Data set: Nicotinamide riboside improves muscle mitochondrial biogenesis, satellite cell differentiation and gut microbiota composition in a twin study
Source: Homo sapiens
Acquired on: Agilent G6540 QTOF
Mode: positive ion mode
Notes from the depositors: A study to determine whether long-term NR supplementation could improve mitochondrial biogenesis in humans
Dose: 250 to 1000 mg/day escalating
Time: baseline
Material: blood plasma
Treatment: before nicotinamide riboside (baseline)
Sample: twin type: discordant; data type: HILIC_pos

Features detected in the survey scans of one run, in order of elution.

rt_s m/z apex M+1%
201 1553.263 6.7e2 -
201 1467.306 6.4e2 -
201 881.573 5.2e2 -
201 53.619 3.9e2 -
201 547.360 1.4e3 31
201 401.266 1.3e3 -
201 1554.263 1.1e3 39
201 1301.384 1.1e3 -
201 591.386 9.9e2 35
201 1089.477 8.9e2 -
201 1173.438 8.2e2 115
201 533.344 7.3e2 47
201 1257.397 7.0e2 -
201 1426.322 6.9e2 78
201 1510.282 5.6e2 -
201 1132.958 4.1e2 -
201 545.733 4.0e2 -
202 415.282 2.1e3 37
202 156.042 1.9e3 -
202 546.727 9.6e2 -
202 233.080 5.4e2 -
203 196.073 2.3e3 -
203 784.582 6.8e2 -
204 266.152 8.3e2 -
204 237.232 4.3e2 -
205 966.218 1.3e3 -
205 878.506 1.2e3 -
205 899.435 9.0e2 -
205 920.365 6.8e2 -
205 962.225 6.2e2 -
205 1233.865 6.0e2 -
205 322.285 4.9e2 -
205 158.154 4.8e2 -
205 615.489 4.6e2 -
205 1305.804 4.5e2 -
205 1008.076 2.4e3 -
205 1006.079 2.3e3 -
205 264.756 1.9e3 -
205 198.128 1.8e3 -
205 838.642 1.7e3 -
205 1012.070 1.6e3 -
205 1010.074 1.5e3 -
205 819.710 1.5e3 -
205 1004.079 1.3e3 -
205 817.714 1.3e3 -
205 859.574 1.3e3 -
205 882.498 1.3e3 -
205 880.503 1.2e3 -
205 815.715 1.2e3 -
205 821.708 1.1e3 -
205 796.785 1.1e3 -
205 987.148 9.6e2 -
205 964.221 9.2e2 -
205 784.281 8.5e2 -
205 924.356 8.0e2 -
205 947.288 7.4e2 -
205 308.293 7.3e2 -
205 114.065 7.1e2 -
205 782.286 6.9e2 -
205 926.357 6.7e2 -
205 571.463 6.1e2 -
205 983.153 6.1e2 -
205 941.291 5.9e2 -
205 968.214 5.8e2 -
205 437.122 5.5e2 -
205 970.215 5.5e2 -
205 1231.864 5.3e2 -
205 991.140 4.6e2 -
205 316.322 4.4e2 -
206 376.298 2.4e3 30
206 166.086 2.1e3 -
206 288.290 1.2e3 -
206 558.487 1.1e3 -
206 708.350 1.1e3 -
206 636.416 9.9e2 -
206 710.348 9.2e2 -
206 985.147 9.1e2 -
206 227.172 8.1e2 -
206 408.626 7.8e2 -
206 1002.084 7.6e2 -
206 212.142 7.6e2 -
206 959.966 7.2e2 -
206 632.421 6.3e2 -
206 638.416 6.2e2 -
206 1014.069 6.0e2 -
206 706.350 5.9e2 -
206 564.478 5.4e2 -
206 786.275 5.2e2 -
206 556.485 4.9e2 -
206 416.616 4.6e2 -
206 311.314 4.6e2 -
206 788.275 4.1e2 -
206 541.449 4.1e2 -
206 630.426 3.9e2 -
206 486.553 2.1e3 -
206 334.694 2.1e3 -
206 484.556 1.6e3 -
206 560.485 1.6e3 -
206 412.620 1.4e3 -
206 410.623 1.3e3 -
206 562.483 1.2e3 -
206 634.417 1.1e3 -
206 340.686 1.1e3 -
206 712.346 8.5e2 -
206 414.618 8.3e2 -
206 55.989 7.2e2 -
206 482.558 6.9e2 -
206 901.430 6.2e2 -
206 91.966 5.5e2 -
206 490.550 4.8e2 -
207 488.549 1.1e3 -
207 122.054 5.6e2 -
207 334.313 5.1e2 -
207 299.257 5.0e2 -
208 189.058 1.1e3 -
208 71.037 8.8e2 -
208 943.288 7.1e2 -
208 120.011 5.1e2 -
208 435.127 4.1e2 -
211 490.545 4.3e2 -
211 142.087 7.7e2 -
211 546.512 6.1e2 -
211 145.096 5.4e2 -
212 173.092 2.1e3 -
212 225.034 1.1e3 -
212 710.349 7.3e2 -
212 223.062 5.7e2 -
212 101.060 5.5e2 -
212 260.043 5.3e2 -
212 275.095 4.4e2 -
212 188.826 2.4e3 -
212 336.325 1.9e3 -
212 366.374 1.2e3 -
212 276.196 1.1e3 -
212 190.823 6.9e2 -
212 243.208 5.8e2 -
212 544.513 5.1e2 -
212 297.243 4.7e2 -
212 618.444 4.5e2 -
212 464.193 4.4e2 -
212 219.068 4.4e2 -
212 524.370 4.1e2 -
212 690.376 3.8e2 -
213 416.191 1.9e3 31
213 116.891 1.5e3 -
213 468.581 8.2e2 -
213 269.977 7.6e2 -
213 394.649 7.4e2 -
213 1006.078 6.9e2 -
213 184.047 6.6e2 -
213 1010.069 6.5e2 -
213 271.972 6.4e2 -
213 363.145 6.1e2 -
213 349.950 5.9e2 -
213 364.310 5.6e2 -
213 203.068 5.3e2 -
213 440.382 5.0e2 -
213 115.061 4.8e2 -
213 694.375 4.8e2 -
213 290.286 4.4e2 -
213 159.050 4.3e2 -
213 989.140 4.0e2 -
213 782.570 3.9e2 -
214 380.337 1.9e3 -
214 283.008 1.4e3 -
214 226.159 1.3e3 -
214 312.156 1.2e3 -
214 992.098 8.2e2 -
214 396.646 7.4e2 -
214 994.096 7.3e2 -
214 292.902 7.0e2 -
214 243.136 6.4e2 -
214 81.988 6.4e2 -
214 258.100 6.1e2 -
214 692.376 6.1e2 -
214 246.783 6.1e2 -
214 322.963 5.9e2 -
214 594.158 5.7e2 -
214 237.233 5.1e2 -
214 1012.073 4.8e2 -
214 1004.076 4.4e2 -
214 974.126 4.3e2 -
214 988.106 4.3e2 -
214 344.228 4.2e2 -
214 337.143 1.9e3 -
214 556.442 1.5e3 -
214 472.575 8.0e2 -
214 290.104 6.7e2 -
214 320.963 6.3e2 -
214 990.096 6.2e2 -
214 363.311 5.7e2 -
214 996.092 5.7e2 -
214 260.071 5.7e2 -
214 262.253 5.4e2 -
214 708.344 5.4e2 -
214 213.196 4.8e2 -
214 158.153 4.7e2 -
214 620.440 4.3e2 -
214 282.280 4.0e2 -
214 275.733 3.9e2 -
215 285.006 1.1e3 -
215 227.175 1.0e3 -
215 470.579 1.0e3 -
215 408.180 9.1e2 -
215 364.143 8.9e2 -
215 346.131 8.6e2 -
215 308.118 6.7e2 -
215 542.516 4.7e2 -
215 760.580 4.4e2 -
215 525.139 4.3e2 -
215 299.136 3.9e2 -
215 548.508 3.9e2 -
216 376.298 1.4e3 -
216 320.717 1.1e3 -
216 226.179 9.9e2 -
216 301.119 9.3e2 -
216 266.107 8.0e2 -
216 428.335 7.9e2 -
216 644.495 7.6e2 -
216 675.675 6.9e2 45
216 281.247 6.6e2 -
216 707.488 6.5e2 -
216 547.399 6.1e2 -
216 688.523 6.0e2 -
216 504.207 5.5e2 -
216 305.045 5.2e2 -
216 435.323 5.1e2 -
216 210.160 4.6e2 -
216 187.069 4.3e2 -
216 466.583 4.1e2 -
216 262.166 4.0e2 -
216 273.738 4.0e2 -
216 223.216 3.8e2 -
216 496.340 1.6e3 42
216 409.370 9.3e2 -
216 322.715 7.6e2 -
216 615.088 6.8e2 -
216 422.348 5.7e2 -
216 282.277 5.2e2 -
216 248.781 5.1e2 -
216 435.178 4.8e2 -
216 242.220 4.7e2 -
216 282.145 4.0e2 -
216 798.783 3.8e2 -
217 584.474 1.4e3 30
217 437.121 1.1e3 -
217 318.721 8.9e2 -
217 819.709 6.1e2 -
217 522.355 5.2e2 -
217 538.536 5.0e2 -
217 280.240 4.1e2 -
217 244.191 1.1e3 -
217 664.457 9.8e2 -
217 615.486 7.5e2 -
217 546.510 6.5e2 -
217 279.030 5.9e2 -
217 391.282 4.5e2 -
217 794.786 4.4e2 -
217 139.050 4.1e2 -
218 302.123 2.4e3 19
218 272.231 7.9e2 -
218 469.391 6.9e2 -
218 402.098 6.8e2 -
218 520.336 5.1e2 -
218 131.162 5.1e2 -
218 180.101 5.0e2 -
218 275.036 4.7e2 -
218 585.356 4.6e2 -
218 208.170 4.0e2 -
219 311.313 1.2e3 -
219 334.308 5.5e2 -
219 288.229 5.2e2 -
219 251.157 6.1e2 -
219 285.298 5.5e2 -
219 244.786 5.0e2 -
219 821.709 4.2e2 -
219 275.094 4.1e2 -
219 758.573 4.0e2 -
220 375.098 7.8e2 -
220 381.339 5.4e2 -
220 181.133 5.4e2 -
220 309.297 5.1e2 -
220 340.349 4.8e2 -
220 385.350 4.1e2 -
220 496.421 2.3e3 -
220 196.023 1.3e3 -
220 122.081 1.1e3 -
220 600.468 1.1e3 -
220 239.149 8.6e2 -
220 358.094 6.7e2 -
220 498.402 4.7e2 -
220 283.177 4.1e2 -
220 572.463 4.1e2 -
220 319.283 3.8e2 -
221 273.049 1.7e3 -
221 483.409 1.4e3 -
221 391.342 5.8e2 -
221 347.316 5.4e2 -
221 195.149 5.3e2 -
221 708.495 4.8e2 -
221 172.851 4.1e2 -
222 557.445 6.7e2 -
222 469.396 6.3e2 -
222 246.785 5.7e2 -
222 277.201 4.9e2 -
222 628.500 8.0e2 -
222 170.854 5.2e2 -
222 248.783 4.9e2 -
222 114.091 4.2e2 -
223 282.279 6.6e2 -
223 157.133 5.9e2 -
223 241.191 5.0e2 -
223 115.086 4.8e2 -
223 150.127 4.8e2 -
223 223.219 4.5e2 -
223 206.191 4.5e2 -
223 540.447 1.6e3 -
223 131.118 1.6e3 -
223 513.419 7.8e2 -
223 158.154 7.6e2 -
223 174.125 4.0e2 -
224 243.288 9.4e2 -
224 453.397 8.9e2 38
224 129.102 8.7e2 -
224 300.200 4.9e2 -
225 614.484 1.5e3 -
225 322.284 6.0e2 -
225 501.089 4.7e2 -
225 156.114 4.1e2 -
225 111.092 3.9e2 -
225 570.458 2.3e3 -
225 124.087 2.2e3 -
225 122.095 8.9e2 -
225 114.056 7.2e2 -
225 202.918 6.2e2 -
226 286.129 1.5e3 -
226 199.130 8.4e2 -
226 428.383 6.3e2 -
226 210.163 3.8e2 -
227 468.390 2.1e3 -
227 517.061 1.2e3 -
227 114.066 1.1e3 -
227 499.087 8.3e2 -
227 229.196 3.8e2 -
227 350.327 2.3e3 30
227 143.118 1.0e3 -
228 109.076 5.4e2 -
228 422.304 4.5e2 -
228 364.341 1.6e3 -
228 189.054 4.3e2 -
228 164.073 4.2e2 -
229 439.383 1.4e3 31
229 527.435 1.3e3 -
229 298.165 9.5e2 -
229 312.326 8.3e2 -
229 226.180 4.5e2 -
230 408.368 2.3e3 -
230 378.325 9.0e2 -
230 644.494 6.9e2 -
230 281.090 5.8e2 -
230 466.293 4.5e2 -
230 230.187 3.8e2 -
231 377.326 1.0e3 -
231 193.142 5.6e2 -
231 300.203 4.7e2 -
231 166.084 1.4e3 -
231 541.450 6.8e2 -
231 410.346 4.3e2 -
231 58.064 4.2e2 -
231 172.097 3.9e2 -
232 188.139 2.0e3 -
232 136.112 1.1e3 -
232 175.108 9.7e2 -
232 658.510 8.8e2 -
232 128.071 6.2e2 -
232 464.191 5.1e2 -
233 452.394 2.2e3 -
233 408.335 3.9e2 -
233 288.290 1.6e3 22
233 363.309 4.5e2 -
234 122.054 9.9e2 -
234 365.346 6.2e2 -
234 454.373 4.9e2 -
234 497.424 9.0e2 -
234 96.922 8.6e2 -
234 708.498 4.7e2 -
234 98.918 4.1e2 -
235 284.295 2.3e3 -
235 702.536 6.3e2 -
235 223.216 5.9e2 -
235 672.526 5.3e2 -
236 512.416 1.8e3 -
236 364.309 5.3e2 -
236 585.478 5.3e2 -
236 210.161 4.8e2 -
236 111.055 4.4e2 -
236 139.123 1.6e3 -
236 428.337 9.2e2 -
236 392.287 5.2e2 -
237 384.347 1.3e3 -
